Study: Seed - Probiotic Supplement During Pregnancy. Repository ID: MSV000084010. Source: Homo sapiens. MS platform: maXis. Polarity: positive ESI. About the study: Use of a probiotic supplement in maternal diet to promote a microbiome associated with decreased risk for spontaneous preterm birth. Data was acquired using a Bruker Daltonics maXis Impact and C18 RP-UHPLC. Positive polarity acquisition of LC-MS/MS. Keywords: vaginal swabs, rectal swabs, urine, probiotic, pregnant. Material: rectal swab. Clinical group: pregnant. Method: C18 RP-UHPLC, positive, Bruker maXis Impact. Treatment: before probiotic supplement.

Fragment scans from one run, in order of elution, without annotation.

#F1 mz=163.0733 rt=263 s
(106.035, 11);(105.032, 100);(95.046, 9);(77.037, 30)

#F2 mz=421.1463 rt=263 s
(421.146, 100);(419.237, 14);(245.135, 12);(231.121, 6);(227.125, 14)
(213.109, 8);(171.101, 7);(157.083, 12);(125.094, 7);(111.078, 6)

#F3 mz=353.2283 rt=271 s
(353.228, 100);(351.209, 18);(307.202, 5);(289.219, 5);(178.998, 15)
(160.990, 9);(135.114, 6);(105.032, 5)

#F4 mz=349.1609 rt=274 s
(349.161, 100);(347.184, 11);(347.145, 15);(234.077, 8);(233.076, 22)
(181.047, 5);(105.031, 6);(93.069, 5)

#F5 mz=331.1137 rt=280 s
(331.111, 100);(313.220, 9);(175.113, 5);(173.130, 7);(171.115, 4)
(159.116, 5);(149.056, 12);(107.086, 7);(105.033, 4);(81.069, 4)

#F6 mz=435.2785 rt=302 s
(435.278, 74);(433.254, 12);(417.271, 9);(140.051, 9);(139.048, 100)
(125.094, 7);(121.038, 20)

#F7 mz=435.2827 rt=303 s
(433.254, 67);(433.214, 17);(433.179, 12);(335.179, 9);(140.053, 10)
(139.048, 100);(135.113, 10);(125.093, 13);(121.038, 18);(107.083, 10)

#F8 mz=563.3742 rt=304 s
(563.376, 100);(561.339, 12);(560.335, 1);(505.307, 1);(503.303, 1)
(447.273, 1);(445.266, 1);(337.100, 2);(335.188, 1);(233.076, 1)

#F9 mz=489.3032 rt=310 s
(489.303, 100);(487.290, 9);(249.149, 3);(233.074, 5);(131.085, 4)

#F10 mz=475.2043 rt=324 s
(475.208, 73);(473.309, 20);(415.185, 76);(355.166, 39);(257.097, 38)
(223.093, 20);(163.074, 100);(161.035, 41);(149.058, 71);(105.032, 42)

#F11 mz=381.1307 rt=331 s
(381.129, 100);(379.213, 4);(337.101, 6);(275.155, 4);(260.101, 3)
(259.092, 15);(149.089, 4);(110.069, 4);(109.062, 4);(105.031, 4)

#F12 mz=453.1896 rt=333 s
(453.189, 100);(451.268, 10);(450.286, 4);(365.133, 6);(337.109, 5)
(206.983, 4);(201.128, 5)

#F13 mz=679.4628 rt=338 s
(679.464, 100);(677.447, 9);(677.358, 2);(415.286, 6);(381.127, 2)
(369.204, 2);(365.138, 11);(363.121, 4);(338.103, 2);(337.105, 5)

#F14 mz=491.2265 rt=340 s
(491.226, 100);(489.323, 14);(489.282, 13);(488.333, 20);(376.139, 4)
(375.144, 14);(369.190, 6);(271.114, 13);(149.061, 5)

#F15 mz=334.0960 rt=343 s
(267.054, 7);(249.043, 6);(215.022, 10);(197.011, 23);(179.000, 33)
(160.990, 44);(150.062, 10);(149.058, 100);(106.035, 7);(105.032, 81)

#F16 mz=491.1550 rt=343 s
(476.112, 15);(475.108, 53);(371.081, 23);(335.099, 10);(334.096, 100)
(267.053, 10);(179.001, 12);(160.990, 14);(149.058, 89);(105.032, 58)

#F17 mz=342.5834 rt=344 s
(283.025, 8);(265.014, 16);(238.999, 11);(220.988, 12);(212.984, 10)
(194.973, 10);(182.973, 10);(176.999, 6);(149.058, 61);(105.032, 100)

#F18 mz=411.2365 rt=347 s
(411.235, 100);(133.063, 44);(119.082, 4);(105.068, 5)

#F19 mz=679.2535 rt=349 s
(677.458, 9);(367.210, 13);(366.141, 26);(365.232, 10);(365.138, 100)
(362.235, 16);(361.233, 36);(339.252, 7);(338.108, 14);(337.106, 67)

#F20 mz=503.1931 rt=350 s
(501.327, 7);(150.061, 9);(149.058, 100);(105.031, 19);(99.042, 4)

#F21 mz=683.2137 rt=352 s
(387.078, 7);(369.065, 7);(366.139, 7);(365.137, 9);(354.103, 15)
(353.100, 70);(338.108, 6);(337.105, 10);(234.081, 14);(233.078, 100)

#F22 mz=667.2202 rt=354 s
(665.418, 9);(651.134, 8);(650.874, 13);(650.627, 10);(353.193, 7)
(353.155, 7);(338.107, 22);(337.104, 100);(188.103, 7);(177.110, 10)

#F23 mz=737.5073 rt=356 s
(737.508, 100);(735.482, 6);(735.424, 3);(734.330, 7);(712.777, 3)
(675.311, 3);(357.142, 3);(337.102, 6);(303.151, 3);(133.084, 8)

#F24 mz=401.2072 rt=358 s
(401.208, 100);(381.319, 5);(346.146, 9);(345.145, 52);(297.301, 14)
(296.295, 50);(289.079, 9);(271.072, 8);(197.012, 4);(133.971, 4)

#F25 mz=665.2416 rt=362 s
(663.434, 78);(353.127, 5);(352.123, 20);(351.123, 100);(338.106, 19)
(337.106, 74)

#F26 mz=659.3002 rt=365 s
(346.186, 17);(345.182, 100);(337.108, 20);(307.097, 4);(289.114, 5)

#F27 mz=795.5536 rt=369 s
(795.553, 100);(793.489, 1);(793.438, 1);(792.474, 1);(792.425, 1)
(408.189, 2);(407.181, 3);(337.106, 1);(293.216, 1)

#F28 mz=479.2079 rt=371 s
(479.208, 100);(477.285, 7);(365.142, 6);(339.292, 4);(199.021, 3)
(163.073, 5);(160.991, 3);(145.103, 4)

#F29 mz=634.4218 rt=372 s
(632.885, 9);(632.383, 25);(455.361, 7);(454.355, 25);(436.346, 7)
(366.144, 22);(365.139, 100);(155.088, 8);(154.085, 36);(142.085, 29)

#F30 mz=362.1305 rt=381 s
(243.100, 14);(215.023, 7);(197.013, 16);(179.002, 23);(164.079, 5)
(163.075, 50);(160.991, 26);(106.036, 6);(105.033, 100)

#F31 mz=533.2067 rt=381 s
(521.153, 14);(504.147, 23);(503.144, 78);(399.116, 32);(381.105, 34)
(362.130, 44);(301.111, 22);(163.075, 100);(160.991, 13);(105.033, 80)

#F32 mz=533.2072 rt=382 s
(521.155, 16);(504.146, 24);(503.143, 84);(399.117, 40);(381.105, 34)
(362.130, 48);(301.111, 22);(163.075, 100);(160.991, 13);(105.033, 89)

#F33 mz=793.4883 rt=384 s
(793.486, 100);(791.482, 2);(790.980, 4);(790.478, 3);(455.228, 1)
(291.234, 1);(247.207, 2);(177.113, 2);(133.086, 3);(89.059, 2)

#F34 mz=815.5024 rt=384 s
(815.499, 100);(814.000, 1);(813.498, 1);(812.994, 3);(812.492, 3)
(365.141, 1);(247.206, 1);(177.112, 2);(133.086, 3);(89.059, 1)

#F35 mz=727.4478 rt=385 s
(727.445, 100);(725.439, 1);(724.942, 1);(724.436, 1);(291.234, 1)
(247.207, 1);(177.113, 1);(133.085, 3);(121.064, 1);(89.059, 1)

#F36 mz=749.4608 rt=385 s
(749.459, 100);(747.457, 1);(746.953, 1);(746.451, 1);(291.233, 1)
(247.206, 1);(177.113, 1);(133.085, 2);(89.059, 1)

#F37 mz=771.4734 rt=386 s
(771.472, 100);(769.473, 1);(768.963, 1);(768.463, 1);(705.431, 1)
(365.140, 2);(291.233, 1);(177.112, 1);(133.086, 1);(89.059, 1)

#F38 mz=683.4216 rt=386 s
(683.418, 100);(680.408, 1);(366.143, 1);(365.139, 1);(291.232, 1)
(247.207, 1);(177.113, 1);(133.085, 3);(121.064, 1);(89.059, 1)

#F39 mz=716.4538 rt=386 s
(713.920, 22);(713.419, 33);(691.400, 22);(684.420, 32);(683.919, 84)
(683.416, 100);(451.235, 25);(407.208, 20);(177.112, 24);(133.085, 34)

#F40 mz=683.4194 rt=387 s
(683.418, 100);(680.913, 1);(680.409, 1);(640.362, 1);(291.233, 1)
(247.207, 1);(177.112, 1);(133.086, 1);(121.064, 1);(89.059, 1)

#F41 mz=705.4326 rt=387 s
(705.432, 100);(702.926, 1);(702.423, 1);(366.144, 3);(365.140, 14)
(247.207, 1);(177.113, 1);(133.085, 2);(89.060, 1)

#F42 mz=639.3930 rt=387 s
(639.391, 100);(636.884, 1);(636.383, 1);(596.334, 1);(291.234, 1)
(247.207, 1);(177.113, 1);(133.085, 2);(121.065, 1);(89.059, 1)

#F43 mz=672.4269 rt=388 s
(669.392, 19);(647.374, 18);(640.393, 29);(639.893, 68);(639.391, 100)
(451.235, 19);(407.209, 19);(247.207, 20);(177.112, 17);(133.085, 21)

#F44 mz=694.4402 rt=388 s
(691.905, 10);(691.407, 19);(669.891, 13);(669.387, 17);(662.911, 10)
(662.409, 33);(661.907, 79);(661.404, 100);(133.085, 14);(89.059, 10)

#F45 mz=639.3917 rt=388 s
(639.391, 100);(637.385, 1);(636.885, 1);(636.382, 1);(596.336, 1)
(247.206, 1);(177.112, 1);(133.085, 1);(89.059, 1)

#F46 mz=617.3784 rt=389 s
(617.377, 100);(615.372, 1);(614.870, 1);(614.370, 2);(540.012, 2)
(477.994, 1);(247.206, 1);(133.085, 1);(121.064, 1);(89.059, 1)

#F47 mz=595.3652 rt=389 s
(595.364, 100);(593.357, 1);(592.857, 1);(592.354, 2);(552.310, 1)
(247.207, 1);(177.113, 1);(133.085, 2);(121.064, 1);(89.059, 1)

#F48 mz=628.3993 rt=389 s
(625.368, 16);(603.346, 18);(596.369, 25);(595.866, 79);(595.365, 100)
(451.234, 16);(407.209, 14);(247.208, 12);(133.085, 24);(89.059, 13)

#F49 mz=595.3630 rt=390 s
(595.362, 100);(593.351, 1);(592.855, 1);(592.353, 2);(552.306, 1)
(247.207, 1);(133.085, 1);(121.064, 1);(89.059, 1)

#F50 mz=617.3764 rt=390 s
(617.376, 100);(615.371, 1);(615.034, 1);(614.367, 2);(558.025, 1)
(540.010, 6);(477.992, 2);(475.997, 1);(393.974, 1);(133.085, 1)

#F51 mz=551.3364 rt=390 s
(551.335, 100);(549.327, 1);(548.828, 2);(548.326, 2);(508.281, 1)
(247.206, 1);(133.085, 1);(121.063, 1);(89.059, 1)

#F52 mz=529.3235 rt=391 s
(529.321, 100);(527.320, 1);(526.813, 2);(526.312, 3);(486.267, 1)
(247.207, 1);(165.090, 1);(133.085, 2);(121.063, 2);(89.059, 1)

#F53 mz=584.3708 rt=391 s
(582.341, 34);(581.340, 59);(559.320, 18);(552.336, 23);(551.837, 54)
(551.335, 100);(451.234, 21);(407.207, 20);(393.228, 20);(133.085, 34)

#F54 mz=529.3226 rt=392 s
(529.321, 100);(527.319, 1);(526.813, 2);(526.646, 1);(526.313, 2)
(486.265, 1);(247.206, 1);(133.085, 1);(121.064, 2);(89.058, 1)

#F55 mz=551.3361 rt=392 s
(551.335, 100);(549.332, 1);(548.832, 1);(548.327, 2);(488.268, 1)
(331.172, 1);(247.208, 1);(133.085, 2);(121.064, 1);(89.059, 1)

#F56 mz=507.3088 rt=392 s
(507.308, 100);(505.309, 1);(504.803, 3);(504.299, 2);(464.755, 1)
(375.202, 1);(287.148, 1);(214.119, 1);(133.085, 1);(121.064, 2)

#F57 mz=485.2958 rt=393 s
(485.295, 100);(483.296, 2);(482.791, 4);(482.284, 5);(419.227, 1)
(331.172, 2);(243.120, 1);(199.097, 2);(133.085, 1);(121.064, 3)

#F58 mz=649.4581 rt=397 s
(649.457, 100);(647.903, 3);(647.401, 6);(646.899, 13);(646.397, 19)
(338.112, 1);(337.107, 5);(133.084, 1)

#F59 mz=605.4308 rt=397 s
(605.431, 100);(603.374, 1);(602.873, 3);(602.369, 4);(573.346, 1)
(319.224, 1)

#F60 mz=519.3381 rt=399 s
(519.337, 47);(517.377, 100)

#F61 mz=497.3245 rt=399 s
(497.324, 100);(495.318, 3);(494.817, 3);(494.315, 3);(477.302, 3)
(433.198, 4);(415.189, 2);(397.176, 2);(379.162, 2);(133.085, 3)

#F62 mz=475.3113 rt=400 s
(475.311, 41);(473.350, 100)

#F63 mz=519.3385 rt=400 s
(519.337, 87);(517.377, 100)

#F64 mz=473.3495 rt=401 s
(473.350, 100);(413.148, 1);(411.135, 1);(395.142, 1);(133.086, 2)
(89.059, 1)

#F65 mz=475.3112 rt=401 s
(475.311, 93);(473.350, 100)

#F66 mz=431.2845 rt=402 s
(431.283, 29);(429.323, 100)

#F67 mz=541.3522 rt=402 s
(541.351, 100);(539.345, 1);(538.844, 1);(538.342, 2);(433.201, 1)
(133.085, 1);(89.059, 1)

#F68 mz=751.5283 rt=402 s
(751.529, 100);(749.513, 2)

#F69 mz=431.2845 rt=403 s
(431.283, 60);(429.323, 100);(428.775, 5);(428.275, 6)

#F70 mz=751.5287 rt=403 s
(751.529, 100);(749.513, 1)

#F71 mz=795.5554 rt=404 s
(795.555, 100)

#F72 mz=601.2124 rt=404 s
(601.211, 100);(480.175, 6);(479.173, 17);(421.131, 1);(382.102, 3)
(381.098, 15);(261.113, 1);(234.082, 2);(233.080, 13);(171.042, 1)

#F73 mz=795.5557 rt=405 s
(795.556, 100)

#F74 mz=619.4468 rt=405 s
(619.447, 100);(617.432, 2);(558.024, 2);(540.013, 7);(477.994, 3)
(475.998, 1);(455.991, 1);(415.975, 1);(413.981, 1);(393.975, 1)

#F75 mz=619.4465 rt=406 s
(619.447, 100);(617.433, 1);(558.024, 2);(540.012, 4);(477.993, 2)
(475.997, 1);(455.991, 1);(415.976, 1);(413.982, 1);(393.972, 1)

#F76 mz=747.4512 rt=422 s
(447.240, 7);(446.240, 30);(445.237, 100);(389.172, 11);(315.098, 5)
(133.085, 4)

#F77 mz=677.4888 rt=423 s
(677.488, 100);(675.468, 1);(675.415, 1);(619.451, 1);(366.142, 1)
(365.139, 3);(337.106, 2)

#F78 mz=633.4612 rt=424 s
(633.460, 100);(631.435, 1);(575.415, 1);(337.105, 1)

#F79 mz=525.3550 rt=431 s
(525.355, 100);(523.320, 2);(445.266, 2);(387.255, 2);(133.083, 2)
(89.057, 2)

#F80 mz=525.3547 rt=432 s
(525.353, 100);(523.324, 3);(522.341, 2);(445.272, 2);(133.087, 4)
(89.060, 3);(85.100, 2)

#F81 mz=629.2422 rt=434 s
(629.241, 100);(626.340, 3);(508.212, 6);(507.203, 15);(410.130, 6)
(409.127, 27);(287.087, 2);(262.112, 3);(261.110, 30);(189.017, 3)

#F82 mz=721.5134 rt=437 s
(721.514, 100);(719.424, 3);(718.475, 1);(407.184, 2);(337.109, 1)

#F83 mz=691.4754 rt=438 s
(689.479, 100);(689.407, 40);(688.477, 59);(688.418, 53);(633.458, 45)
(395.367, 61)

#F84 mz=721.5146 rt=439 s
(721.513, 100);(719.451, 4);(718.477, 3);(409.276, 2);(337.103, 2)
(140.071, 2)

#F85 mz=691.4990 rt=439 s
(691.501, 100);(689.724, 2);(689.485, 5);(689.427, 3);(688.450, 2)
(631.432, 2);(365.144, 3);(337.105, 2)

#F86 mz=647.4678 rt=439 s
(647.470, 100);(645.460, 5);(645.379, 3);(338.107, 2);(337.106, 21)

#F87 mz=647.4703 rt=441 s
(647.474, 100);(645.436, 5);(338.111, 2);(337.103, 21)

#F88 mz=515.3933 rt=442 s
(515.391, 100);(513.350, 11);(475.327, 7);(163.073, 3);(115.076, 3)

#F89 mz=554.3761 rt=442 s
(554.374, 100);(551.367, 2)

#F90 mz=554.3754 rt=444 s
(554.375, 100);(552.360, 1);(551.635, 2);(551.368, 1);(551.320, 1)
(510.287, 2);(93.070, 1)

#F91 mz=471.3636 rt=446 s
(471.367, 100);(469.336, 4);(107.083, 2)

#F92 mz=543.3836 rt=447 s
(541.847, 61);(507.344, 100);(505.333, 80);(447.301, 94);(390.257, 64)
(389.252, 82);(337.106, 55);(331.208, 66);(255.157, 92);(175.132, 56)

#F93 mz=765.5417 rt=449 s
(765.540, 100);(763.550, 1);(763.485, 1);(763.433, 1);(729.402, 1)
(435.211, 1);(337.108, 1)

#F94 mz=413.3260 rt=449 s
(413.325, 100);(411.362, 42);(393.348, 7);(313.200, 8);(253.191, 5)
(157.098, 9);(107.083, 7);(107.047, 7);(81.069, 7)

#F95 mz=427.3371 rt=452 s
(427.339, 100);(425.318, 8);(382.320, 12);(381.317, 40);(349.231, 6)
(287.201, 6);(273.218, 8);(161.096, 7);(109.100, 5);(95.084, 6)

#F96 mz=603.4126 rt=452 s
(603.414, 100);(601.427, 6);(601.360, 4);(600.429, 4);(545.405, 5)
(365.139, 4)

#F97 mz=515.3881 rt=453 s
(513.370, 100);(513.320, 56);(337.106, 53);(179.034, 42)

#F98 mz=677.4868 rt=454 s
(677.485, 100);(675.461, 14);(674.460, 4);(366.139, 8);(365.139, 40)
(338.114, 3);(337.106, 17);(233.076, 3)

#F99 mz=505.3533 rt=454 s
(505.352, 100);(503.384, 4);(503.330, 4);(502.387, 9)

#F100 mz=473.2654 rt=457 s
(473.268, 88);(471.366, 43);(471.331, 79);(417.208, 13);(389.176, 17)
(363.172, 82);(315.098, 14);(307.109, 100);(259.032, 25);(251.046, 64)

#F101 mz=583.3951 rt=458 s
(583.396, 100);(581.300, 1);(463.208, 1);(365.138, 2)

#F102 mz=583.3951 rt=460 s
(583.396, 100);(559.330, 1);(558.016, 1);(485.282, 1);(365.144, 1)
(337.113, 1)

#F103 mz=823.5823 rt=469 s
(823.583, 100);(821.551, 12);(820.537, 5);(527.238, 4);(479.269, 5)
(366.142, 4);(365.139, 11)

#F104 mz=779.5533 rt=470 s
(779.555, 100);(777.539, 1);(365.145, 2);(337.103, 2)

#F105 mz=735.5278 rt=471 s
(735.528, 100);(733.501, 1);(732.510, 1);(421.234, 1);(337.104, 2)

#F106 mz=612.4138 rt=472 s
(612.417, 100);(610.346, 18);(609.341, 31);(317.170, 2)

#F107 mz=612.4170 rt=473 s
(612.415, 100);(610.348, 6);(609.851, 1);(609.340, 12);(317.173, 2)
(315.098, 1);(284.272, 1);(283.267, 2);(269.135, 2);(109.101, 1)

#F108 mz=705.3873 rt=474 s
(705.384, 100);(703.490, 9);(703.452, 8);(702.495, 7);(585.434, 5)
(505.303, 6);(366.138, 10);(365.138, 24);(337.106, 7)

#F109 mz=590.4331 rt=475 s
(590.432, 7);(588.421, 43);(587.552, 7);(587.415, 100);(411.365, 9)
(291.159, 5);(180.988, 7);(175.130, 8);(117.089, 13)

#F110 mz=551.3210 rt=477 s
(551.321, 100);(549.301, 4);(495.259, 4);(478.251, 3);(477.247, 13)
(451.268, 7);(450.252, 2);(449.254, 14);(421.186, 2);(393.187, 2)

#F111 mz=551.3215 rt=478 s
(551.320, 100);(549.303, 4);(519.307, 2);(495.257, 5);(478.249, 4)
(477.247, 11);(451.266, 5);(450.258, 2);(449.251, 11);(421.185, 2)

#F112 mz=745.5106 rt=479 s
(745.512, 100);(743.479, 2);(314.267, 1)

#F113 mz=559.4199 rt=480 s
(559.421, 100);(557.353, 4);(520.309, 6);(519.313, 4);(207.137, 6)
(87.041, 4)

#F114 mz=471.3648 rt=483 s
(471.368, 100);(469.362, 16);(449.220, 3);(431.224, 4);(359.250, 4)
(357.242, 3);(135.115, 4)

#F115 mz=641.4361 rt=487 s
(641.437, 100);(639.417, 2);(639.315, 1);(638.447, 1);(638.366, 1)
(437.232, 3);(305.162, 1);(209.114, 1)

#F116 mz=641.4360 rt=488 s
(641.437, 100);(639.452, 1);(639.416, 1);(638.365, 1);(449.252, 1)
(437.233, 2)

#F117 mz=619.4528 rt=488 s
(558.019, 35);(541.011, 8);(540.008, 100);(477.991, 36);(475.993, 19)
(455.988, 18);(415.973, 13);(413.978, 10);(393.971, 19);(331.952, 8)

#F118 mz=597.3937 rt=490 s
(597.391, 100);(595.404, 6);(595.350, 3);(594.412, 3);(574.894, 4)
(574.384, 10);(261.128, 3);(128.954, 4)
